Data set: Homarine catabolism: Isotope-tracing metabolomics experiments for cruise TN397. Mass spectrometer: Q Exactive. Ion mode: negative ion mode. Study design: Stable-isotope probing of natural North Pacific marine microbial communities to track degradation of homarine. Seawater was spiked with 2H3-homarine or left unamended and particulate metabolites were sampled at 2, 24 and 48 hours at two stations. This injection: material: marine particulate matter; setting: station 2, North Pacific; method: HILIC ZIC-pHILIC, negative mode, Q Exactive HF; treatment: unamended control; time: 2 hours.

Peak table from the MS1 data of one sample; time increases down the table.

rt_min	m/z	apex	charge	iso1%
12.27	244.059	5.8e4	-	-
12.27	228.070	4.7e4	-	-
12.28	121.051	3.4e5	-	-
12.28	149.046	1.5e5	-	-
12.28	119.024	1.1e5	-	-
12.28	172.010	9.0e4	-	-
12.28	104.024	8.5e4	-	-
12.28	139.050	7.8e4	-	-
12.28	174.078	7.3e4	-	-
12.28	158.046	7.0e4	-	-
12.28	115.003	6.5e4	-	-
12.28	179.057	5.5e4	-	-
12.28	225.089	5.2e4	-	-
12.28	183.067	5.0e4	-	-
12.30	122.035	3.0e5	-	-
12.32	214.080	9.6e4	-	-
12.32	154.011	5.5e4	-	-
12.33	201.078	4.9e4	-	-
12.35	71.013	6.1e4	-	-
12.35	166.028	6.0e4	-	-
12.35	185.083	5.5e4	-	-
12.35	115.029	5.1e4	-	-
12.35	158.071	4.3e4	-	-
12.36	90.009	2.2e5	-	-
12.36	61.036	1.0e5	-	-
12.36	182.058	6.0e4	-	-
12.36	200.094	5.7e4	-	-
12.36	78.958	5.6e4	-	-
12.36	122.071	4.0e4	-	-
12.39	134.960	1.7e5	-	-
12.41	112.014	6.3e4	-	-
12.42	157.011	5.4e4	-	-
12.42	115.006	5.2e4	-	-
12.42	94.956	4.5e4	-	-
12.45	257.939	7.0e4	-	-
12.47	61.017	4.3e5	-	-
12.47	61.222	4.6e4	-	-
12.47	156.943	4.4e4	-	-
12.50	122.035	3.4e5	-	-
12.50	123.055	3.1e5	-	-
12.50	93.008	2.2e5	-	-
12.50	144.056	1.5e5	-	-
12.50	114.019	1.4e5	-	-
12.50	125.035	1.4e5	-	-
12.50	135.067	1.3e5	-	-
12.50	184.062	8.4e4	-	-
12.50	151.062	8.0e4	-	-
12.50	188.057	5.8e4	-	-
12.50	79.029	4.0e4	-	-
12.52	136.051	4.2e5	-	-
12.52	163.062	3.1e5	-	-
12.52	96.959	2.2e5	-	-
12.52	84.019	1.5e5	-	-
12.52	152.046	1.2e5	-	-
12.52	132.867	8.3e4	-	-
12.52	179.057	6.4e4	-	-
12.52	110.024	5.9e4	-	-
12.52	150.030	5.3e4	-	-
12.52	61.043	4.1e4	-	-
12.53	131.035	4.6e5	-	-
12.53	171.067	3.8e5	-	-
12.53	118.040	3.5e5	-	-
12.53	90.009	2.8e5	-	-
12.53	175.062	2.3e5	-	-
12.53	162.066	1.9e5	-	-
12.53	108.056	1.4e5	-	-
12.53	198.078	1.2e5	-	-
12.53	160.062	1.1e5	-	-
12.53	166.061	9.2e4	-	-
12.53	178.061	7.7e4	-	-
12.53	210.078	7.3e4	-	-
12.53	112.039	6.2e4	-	-
12.53	137.046	5.9e4	-	-
12.53	196.062	4.8e4	-	-
12.53	183.067	4.5e4	-	-
12.53	126.030	4.1e4	-	-
12.55	165.019	1.3e5	-	-
12.55	134.981	8.3e4	-	-
12.55	211.912	5.5e4	-	-
12.55	94.931	5.0e4	-	-
12.56	95.060	4.1e4	-	-
12.61	185.083	6.3e4	-	-
12.64	61.027	9.8e4	-	-
12.64	129.018	8.4e4	-	-
12.64	61.004	6.6e4	-	-
12.69	120.019	7.6e4	-	-
12.69	183.067	6.6e4	-	-
12.70	66.008	2.6e5	-	-
12.70	97.040	2.4e5	-	-
12.70	99.019	2.1e5	-	-
12.70	65.997	1.8e5	-	-
12.70	98.035	8.4e4	-	-
12.70	80.011	5.4e4	-	-
12.70	174.067	5.0e4	-	-
12.72	120.056	4.6e5	1	7
12.72	171.006	2.5e5	-	-
12.72	134.071	1.1e5	-	-
12.72	134.046	7.5e4	-	-
12.72	216.089	7.0e4	-	-
12.72	225.089	6.2e4	-	-
12.72	94.004	5.9e4	-	-
12.72	164.082	5.8e4	-	-
12.72	115.029	4.7e4	-	-
12.72	239.106	4.4e4	-	-
12.72	96.019	4.3e4	-	-
12.72	144.975	4.0e4	-	-
12.73	147.029	4.1e5	-	-
12.73	115.014	4.2e4	-	-
12.75	73.028	3.9e5	-	-
12.75	171.138	5.6e4	-	-
12.75	169.098	4.0e4	-	-
12.76	61.996	4.8e5	-	-
12.76	199.170	5.1e4	-	-
12.76	142.040	4.8e4	-	-
12.76	228.070	4.7e4	-	-
12.76	178.061	4.4e4	-	-
12.76	148.062	4.3e4	-	-
12.78	193.072	1.0e5	-	-
12.78	99.008	8.2e4	-	-
12.79	96.056	1.4e5	-	-
12.79	201.078	6.6e4	-	-
12.79	228.089	4.4e4	-	-
12.81	210.078	6.6e4	-	-
12.81	169.051	5.5e4	-	-
12.81	170.996	4.7e4	-	-
12.81	204.089	4.6e4	-	-
12.81	91.039	4.2e4	-	-
12.82	167.996	9.8e4	-	-
12.84	93.000	7.1e4	-	-
12.84	606.075	6.7e4	-	-
12.84	146.054	4.6e4	-	-
12.84	235.953	4.1e4	-	-
12.84	117.045	4.1e4	-	-
12.85	96.959	2.6e5	-	-
12.85	275.125	9.9e4	-	-
12.85	200.094	5.9e4	-	-
12.85	94.040	5.9e4	-	-
12.85	151.050	4.5e4	-	-
12.87	76.987	1.7e5	-	-
12.89	101.023	2.9e5	-	-
12.89	199.170	4.3e4	-	-
12.90	323.029	1.3e5	-	-
12.90	157.011	5.2e4	-	-
12.92	61.027	8.5e4	-	-
12.95	159.029	6.2e4	-	-
12.95	135.970	4.6e4	-	-
12.95	61.043	4.3e4	-	-
12.96	276.988	8.4e4	-	-
12.96	61.037	5.8e4	-	-
12.96	203.093	4.6e4	-	-
12.98	99.019	1.8e5	-	-
12.98	177.078	1.3e5	-	-
12.98	160.051	9.6e4	-	-
12.98	161.046	9.3e4	-	-
12.98	158.046	6.6e4	-	-
12.98	213.088	5.7e4	-	-
12.98	164.082	5.6e4	-	-
12.98	184.062	5.3e4	-	-
12.98	80.011	5.2e4	-	-
12.98	225.089	5.0e4	-	-
12.98	121.059	4.9e4	-	-
12.98	191.093	4.8e4	-	-
12.98	151.039	4.6e4	-	-
12.98	79.029	4.5e4	-	-
13.01	177.040	2.8e5	-	-
13.01	61.003	8.8e4	-	-
13.01	87.019	8.5e4	-	-
13.02	341.109	7.2e4	-	-
13.02	179.057	4.1e4	-	-
13.06	215.009	5.1e4	-	-
13.12	68.024	8.5e4	-	-
13.13	158.007	3.8e5	-	-
13.13	61.027	9.6e4	-	-
13.13	415.146	7.0e4	-	-
13.13	82.960	6.9e4	-	-
13.15	93.033	2.9e5	-	-
13.15	141.001	9.9e4	-	-
13.15	93.019	9.2e4	-	-
13.15	99.008	5.8e4	-	-
13.15	128.009	4.6e4	-	-
13.16	122.035	2.0e5	-	-
13.16	112.998	2.0e5	-	-
13.16	112.014	6.2e4	-	-
13.16	80.011	5.1e4	-	-
13.16	135.970	4.9e4	-	-
13.16	283.637	4.6e4	-	-
13.23	164.046	7.6e4	-	-
13.23	61.037	6.5e4	-	-
13.23	228.070	6.1e4	-	-
13.23	113.023	5.8e4	-	-
13.23	91.039	4.7e4	-	-
13.24	214.080	1.2e5	-	-
13.24	167.057	4.8e4	-	-
13.24	96.019	4.5e4	-	-
13.27	61.017	3.3e5	-	-
13.27	210.059	1.5e5	-	-
13.27	214.081	1.1e5	-	-
13.27	181.014	6.5e4	-	-
13.27	191.093	5.0e4	-	-
13.27	193.072	4.9e4	-	-
